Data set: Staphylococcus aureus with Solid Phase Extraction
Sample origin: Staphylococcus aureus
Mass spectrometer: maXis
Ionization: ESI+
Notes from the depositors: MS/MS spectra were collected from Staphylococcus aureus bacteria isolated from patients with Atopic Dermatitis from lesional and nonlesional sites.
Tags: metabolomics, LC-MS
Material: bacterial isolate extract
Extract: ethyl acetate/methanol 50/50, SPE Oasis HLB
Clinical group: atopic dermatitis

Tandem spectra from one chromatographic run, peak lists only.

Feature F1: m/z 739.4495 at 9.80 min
163.094 (17), 192.979 (11), 198.969 (58), 200.970 (7), 207.202 (16), 323.254 (9), 348.178 (8), 351.897 (8), 423.174 (10), 475.246 (18), 495.259 (8), 495.300 (9), 551.498 (28), 552.490 (20), 736.445 (10), 737.429 (10), 737.496 (8), 739.450 (100)

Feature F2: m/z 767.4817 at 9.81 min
198.969 (21), 216.960 (11), 233.176 (6), 257.008 (4), 282.092 (4), 302.200 (7), 313.199 (4), 315.211 (5), 319.180 (4), 327.285 (6), 423.189 (5), 475.233 (4), 503.278 (8), 535.468 (9), 579.537 (6), 594.447 (5), 732.460 (7), 767.481 (100)

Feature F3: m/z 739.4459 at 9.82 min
175.123 (11), 176.991 (7), 198.969 (42), 216.975 (8), 231.156 (7), 287.189 (16), 475.229 (12), 497.177 (9), 497.223 (10), 551.502 (13), 552.495 (14), 565.526 (7), 567.507 (8), 583.142 (6), 724.296 (8), 735.456 (10), 736.439 (6), 739.450 (100)

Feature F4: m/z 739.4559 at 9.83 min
198.930 (5), 198.948 (5), 198.972 (63), 216.988 (17), 257.019 (5), 287.206 (6), 299.231 (7), 300.228 (5), 423.177 (5), 423.197 (7), 424.188 (6), 475.221 (6), 476.241 (5), 523.464 (5), 552.514 (5), 601.185 (5), 735.455 (12), 739.445 (100)

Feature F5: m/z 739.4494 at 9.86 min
109.108 (4), 194.997 (3), 198.973 (72), 216.979 (11), 287.190 (3), 299.263 (5), 359.218 (4), 423.162 (4), 424.206 (3), 475.291 (4), 497.217 (10), 551.491 (11), 552.500 (6), 665.440 (4), 673.372 (3), 735.911 (3), 736.471 (8), 739.452 (100)

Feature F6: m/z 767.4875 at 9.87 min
198.941 (5), 198.974 (76), 199.973 (8), 216.978 (6), 217.985 (5), 257.009 (5), 263.000 (5), 287.196 (7), 315.210 (5), 368.150 (5), 385.182 (5), 423.193 (11), 429.212 (7), 451.225 (5), 475.246 (9), 476.246 (5), 594.558 (5), 767.476 (100)

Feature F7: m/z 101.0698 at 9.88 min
101.070 (100)

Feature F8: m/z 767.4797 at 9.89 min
124.934 (3), 198.971 (47), 199.969 (7), 216.981 (10), 226.950 (5), 257.016 (5), 287.179 (4), 401.217 (3), 424.157 (3), 429.261 (4), 451.240 (3), 457.250 (3), 476.264 (3), 503.265 (5), 523.474 (5), 595.543 (3), 662.449 (3), 767.476 (100)

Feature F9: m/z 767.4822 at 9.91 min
198.973 (45), 226.949 (23), 268.947 (6), 271.903 (5), 299.253 (5), 306.891 (6), 362.786 (5), 362.926 (13), 423.201 (4), 424.191 (5), 430.920 (11), 452.225 (5), 497.162 (5), 498.906 (12), 561.857 (4), 566.882 (15), 634.880 (11), 767.485 (100)

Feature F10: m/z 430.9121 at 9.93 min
98.917 (17), 158.961 (33), 172.887 (15), 187.899 (14), 210.931 (17), 226.947 (100), 227.950 (24), 245.041 (7), 249.118 (15), 264.953 (15), 267.955 (15), 287.946 (18), 309.078 (9), 362.926 (17), 413.032 (19), 429.284 (9)

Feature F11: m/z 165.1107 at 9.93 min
124.086 (26), 147.092 (14), 165.112 (100)

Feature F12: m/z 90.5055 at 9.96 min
79.001 (17), 87.003 (81), 88.005 (100), 89.000 (40)
